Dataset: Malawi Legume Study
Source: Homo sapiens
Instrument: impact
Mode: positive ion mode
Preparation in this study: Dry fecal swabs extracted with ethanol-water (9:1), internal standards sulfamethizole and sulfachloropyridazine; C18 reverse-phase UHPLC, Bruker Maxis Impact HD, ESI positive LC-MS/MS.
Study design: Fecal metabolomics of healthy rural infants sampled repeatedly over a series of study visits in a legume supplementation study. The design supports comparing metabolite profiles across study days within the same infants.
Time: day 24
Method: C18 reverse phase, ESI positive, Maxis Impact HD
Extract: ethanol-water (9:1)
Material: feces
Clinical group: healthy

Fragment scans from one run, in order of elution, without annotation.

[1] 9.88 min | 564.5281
>30%	158.9631; 226.9504; 264.2700; 282.2760; 561.3279; 562.3270
5-30%	252.2717; 265.2712; 310.3193; 561.5269

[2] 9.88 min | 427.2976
>30%	90.9782; 158.9621; 170.0031; 190.0294; 190.9065; 226.9490; 249.0856; 313.9445; 425.2162; 425.2830

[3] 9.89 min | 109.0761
>30%	109.0753
5-30%	98.5116

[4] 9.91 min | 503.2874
>30%	503.2828
5-30%	101.0728; 124.0920; 197.0782; 298.9939; 311.1790; 353.2035; 457.2695; 462.9767; 501.2983

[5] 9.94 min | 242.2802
>30%	85.0922; 106.9500; 121.0688; 144.0834; 158.0681; 158.0901; 172.9814; 185.1028; 195.9659; 213.9810

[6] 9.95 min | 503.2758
>30%	168.0411; 233.0247; 255.1152; 270.0060; 293.1388; 457.2769; 457.3062; 462.8971; 501.3404; 501.3917

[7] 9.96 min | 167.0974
>30%	124.0866; 167.0983
5-30%	125.0861
<5%	83.0588; 85.0494; 108.0637; 109.0787; 111.0804; 126.0709; 149.0781

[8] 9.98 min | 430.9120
>30%	226.9517; 428.3110
5-30%	90.9782; 135.0004; 295.8979; 299.1314; 428.2379; 429.2414; 429.2854; 429.3164

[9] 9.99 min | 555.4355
>30%	553.3608; 555.4333
5-30%	170.7864; 221.1433; 226.9617; 327.2230; 511.3661; 552.6328; 553.2500; 553.8463

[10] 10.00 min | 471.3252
>30%	471.3284
5-30%	169.0155; 256.0002; 295.8973; 300.7282; 337.1076; 390.0567; 425.3397; 445.6579; 469.1723

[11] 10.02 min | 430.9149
>30%	158.9629; 226.9516; 429.2805
5-30%	90.9751; 294.9423; 313.1973; 387.1654; 427.1960; 428.3086; 429.3169

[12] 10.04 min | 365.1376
>30%	365.1366
5-30%	90.9759; 158.9662; 226.9516; 363.1758
<5%	165.0513; 191.0644; 237.0883; 237.1176; 265.0826
